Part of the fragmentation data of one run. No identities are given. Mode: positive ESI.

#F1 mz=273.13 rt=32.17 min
(255.08, 1000), (212.54, 422), (237.13, 405), (231.13, 378), (240.06, 275), (241.06, 263), (217.02, 259), (234.12, 207), (231.88, 204), (254.14, 177), (227.11, 172), (273.22, 105), (209.32, 100), (255.92, 92), (226.15, 78), (202.86, 77), (253.23, 73), (252.22, 66), (243.20, 50)

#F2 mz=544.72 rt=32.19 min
(439.36, 1000), (299.26, 506), (411.32, 296), (355.36, 281), (440.35, 239), (271.15, 107), (412.32, 102), (300.22, 70)

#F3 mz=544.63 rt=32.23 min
(439.41, 1000), (299.19, 746), (440.30, 273), (327.15, 191), (355.31, 177), (411.31, 154), (300.30, 110), (271.18, 64)

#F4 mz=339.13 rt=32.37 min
(321.31, 1000), (303.34, 720), (304.29, 164), (322.35, 160), (219.20, 139), (254.27, 99), (205.22, 95), (235.36, 61), (320.27, 50), (212.11, 46), (319.28, 41)

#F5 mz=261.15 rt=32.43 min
(213.00, 1000), (242.99, 866), (206.05, 325), (225.22, 282), (201.12, 277), (217.09, 267), (202.95, 106), (242.10, 46)

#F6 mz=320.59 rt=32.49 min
(300.26, 1000), (303.47, 703), (216.07, 434), (273.02, 383), (301.19, 324), (276.32, 242), (302.28, 221), (208.16, 219), (284.93, 166), (275.02, 147), (243.20, 87), (261.24, 87), (213.95, 84), (277.04, 74), (282.44, 69)

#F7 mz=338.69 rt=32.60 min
(321.30, 1000), (303.33, 697), (322.25, 121), (219.13, 99), (304.29, 81), (254.30, 78), (319.29, 62), (282.26, 51), (226.30, 50), (268.21, 49)

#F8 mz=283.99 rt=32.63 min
(265.12, 1000), (247.27, 295), (266.23, 271), (254.97, 263), (248.26, 200), (222.02, 194), (264.26, 181), (253.95, 148), (240.26, 130), (226.03, 121), (227.13, 117), (237.92, 100), (239.25, 95), (219.91, 92), (214.27, 82), (203.06, 64), (228.12, 55), (246.63, 53), (207.12, 47), (263.14, 43)

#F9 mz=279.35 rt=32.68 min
(218.99, 1000), (200.97, 195), (237.88, 111), (260.77, 65), (235.97, 57)

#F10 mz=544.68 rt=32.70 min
(439.44, 1000), (383.28, 413), (440.40, 297), (271.19, 247), (299.39, 169), (327.66, 117), (355.04, 55)

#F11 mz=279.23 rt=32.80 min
(219.00, 1000), (201.06, 241), (259.08, 156)

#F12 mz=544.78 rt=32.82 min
(439.35, 1000), (271.11, 356), (384.39, 211), (383.37, 174), (440.37, 121), (299.25, 68)

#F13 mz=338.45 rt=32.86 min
(321.26, 1000), (303.30, 730), (322.24, 136), (304.27, 120), (319.32, 99), (240.25, 95), (226.15, 65), (268.32, 47), (221.16, 43), (233.20, 43), (254.17, 41)

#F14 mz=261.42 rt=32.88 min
(241.09, 1000), (243.06, 502), (217.10, 284), (245.04, 246), (214.02, 208), (205.22, 184), (241.86, 135), (201.12, 120), (244.03, 110), (233.14, 70), (215.22, 60), (223.12, 47), (202.14, 46), (242.07, 45)

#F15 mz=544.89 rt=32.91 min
(439.36, 1000), (271.22, 797), (383.33, 609), (384.28, 188), (273.06, 149), (271.95, 80), (346.66, 50)

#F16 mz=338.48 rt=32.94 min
(321.35, 1000), (303.32, 974), (304.34, 125), (322.18, 116), (240.29, 75), (282.34, 63), (219.29, 58)

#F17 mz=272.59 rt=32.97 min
(254.13, 1000), (204.16, 861), (253.02, 842), (218.02, 802), (243.05, 771), (251.07, 555), (203.28, 545), (240.06, 337), (255.14, 325), (271.07, 319), (227.41, 304), (237.85, 240), (202.12, 170), (251.98, 140), (242.22, 139), (225.05, 122), (237.02, 120), (226.20, 54)

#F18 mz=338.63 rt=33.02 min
(321.28, 1000), (303.28, 764), (304.26, 154), (212.17, 69), (322.18, 65), (254.20, 54), (233.20, 53), (219.34, 51), (268.22, 43)

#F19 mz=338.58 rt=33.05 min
(321.29, 1000), (303.27, 638), (322.29, 120), (304.25, 98), (282.28, 84), (226.23, 76), (240.08, 70), (247.20, 61), (268.43, 44)

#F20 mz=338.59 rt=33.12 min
(303.31, 1000), (321.27, 681), (304.36, 141), (322.19, 108), (240.31, 95), (247.12, 78), (282.25, 58), (254.20, 56)

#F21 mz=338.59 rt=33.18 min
(303.30, 1000), (321.26, 875), (322.35, 223), (304.29, 104), (268.14, 63), (221.15, 57), (233.22, 56)

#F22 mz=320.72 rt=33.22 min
(205.14, 1000), (260.05, 305), (261.16, 126), (200.84, 70), (273.80, 48)

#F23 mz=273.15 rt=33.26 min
(254.96, 1000), (202.02, 388), (256.02, 253), (243.22, 235), (201.15, 138), (235.14, 104), (252.14, 90), (217.34, 78), (204.90, 78), (204.20, 74)

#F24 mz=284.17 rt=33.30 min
(265.27, 1000), (247.11, 755), (239.22, 263), (247.98, 232), (223.16, 220), (264.07, 181), (209.10, 154), (266.14, 145), (267.08, 135), (240.18, 120), (238.22, 101), (241.02, 91), (214.42, 90), (229.22, 73), (225.02, 60), (243.34, 49), (266.38, 46)

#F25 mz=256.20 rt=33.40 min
(237.12, 1000), (220.24, 163), (228.53, 135), (223.86, 122), (219.08, 106), (205.17, 81), (236.13, 79), (215.37, 76), (227.25, 54), (213.02, 50), (209.45, 47)

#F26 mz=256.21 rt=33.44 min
(219.19, 1000), (212.83, 417), (237.12, 284), (208.16, 246), (238.26, 216), (200.18, 189), (208.96, 180), (214.04, 140), (240.12, 139), (220.35, 105), (237.46, 79), (211.84, 62)

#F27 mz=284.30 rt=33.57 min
(247.25, 1000), (265.19, 231), (222.07, 217), (266.15, 191), (254.04, 190), (209.17, 149), (221.07, 124), (255.96, 98), (265.49, 92), (255.24, 89), (264.14, 79), (240.09, 71), (205.07, 53), (226.12, 47), (241.13, 46), (200.05, 45)

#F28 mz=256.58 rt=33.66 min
(219.15, 1000), (238.03, 820), (214.93, 713), (220.18, 653), (210.02, 568), (220.74, 450), (201.10, 269), (213.18, 166), (236.55, 118), (203.04, 86)

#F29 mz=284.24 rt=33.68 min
(265.10, 1000), (248.13, 704), (247.15, 620), (226.08, 219), (266.30, 144), (221.12, 127), (205.06, 125), (240.13, 103), (267.02, 94), (239.06, 94), (207.12, 84), (237.89, 80), (255.34, 76), (213.02, 74), (215.02, 61), (241.94, 57), (236.06, 43)

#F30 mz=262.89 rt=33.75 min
(243.27, 1000), (244.06, 598), (203.93, 595), (245.29, 564), (217.96, 272), (241.98, 266), (201.92, 194), (217.14, 80)

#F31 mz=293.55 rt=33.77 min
(221.04, 1000), (274.17, 603), (277.27, 485), (275.08, 438), (239.06, 398), (206.22, 259), (218.98, 225), (220.03, 160), (265.06, 157), (280.94, 140), (236.90, 116), (211.95, 112), (263.22, 105), (207.14, 104), (215.02, 71), (261.13, 60), (234.95, 56), (249.02, 50), (275.45, 41)

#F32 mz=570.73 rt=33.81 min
(465.40, 1000), (466.40, 449), (271.27, 144), (299.62, 129), (409.12, 126), (296.97, 124), (384.27, 113), (383.45, 100), (298.22, 92), (553.38, 82)

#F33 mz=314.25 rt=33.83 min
(282.25, 1000), (283.25, 144), (225.16, 117), (294.05, 94), (295.05, 94), (254.22, 86), (277.13, 70), (284.23, 70), (238.14, 48), (253.02, 41), (266.22, 41)

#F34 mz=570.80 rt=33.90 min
(465.41, 1000), (297.19, 307), (553.62, 202), (466.27, 137), (384.15, 120), (371.26, 118), (355.32, 86), (383.30, 85), (271.22, 52), (493.42, 42)

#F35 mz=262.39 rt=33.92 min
(244.26, 1000), (205.02, 970), (203.03, 905), (216.16, 572), (231.06, 354), (217.16, 285), (218.12, 272), (246.12, 258), (201.02, 239), (245.02, 195), (243.04, 71), (233.90, 69), (221.00, 50)

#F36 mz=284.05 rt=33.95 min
(240.17, 1000), (265.10, 950), (247.14, 386), (240.87, 139), (200.35, 131), (248.18, 119), (266.05, 82), (264.12, 79), (242.04, 73), (212.02, 72), (247.39, 70)

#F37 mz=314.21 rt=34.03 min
(299.14, 1000), (295.01, 816), (282.38, 624), (269.32, 422), (218.86, 253), (200.04, 239), (297.25, 231), (283.11, 168), (268.25, 140), (216.05, 134), (300.55, 116), (276.24, 79), (221.04, 70), (295.90, 53), (245.10, 42)

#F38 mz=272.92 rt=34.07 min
(214.65, 1000), (229.42, 876), (226.07, 684), (254.13, 434), (215.16, 243), (271.04, 242), (252.94, 231), (239.62, 188), (252.02, 164), (240.96, 158), (212.22, 137), (227.24, 131), (216.94, 81), (228.20, 48)

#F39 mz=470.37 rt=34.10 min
(270.16, 1000), (271.24, 406), (298.07, 125), (451.40, 124), (453.30, 86), (242.09, 69), (326.28, 55), (283.96, 44), (298.44, 44)

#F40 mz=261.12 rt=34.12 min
(203.03, 1000), (259.48, 429), (214.96, 353), (241.17, 346), (202.04, 294), (241.75, 285), (242.41, 237), (244.05, 178), (201.10, 47)

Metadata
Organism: Glutamicibacter arilaitensis
MS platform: impact
Preparation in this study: XAD16 resin extraction, back-extracted with DCM:MeOH 50:50, C18 SPE step gradient into fractions, analysed by LC-MS/MS on a qTOF (Bruker impact).
Setting: large scale culture
Medium: 10% liquid cheese curd medium
Strain: JB182
Treatment: desferrioxamine B
Data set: fractionated extractions JB182 qTOF Fractions D E F
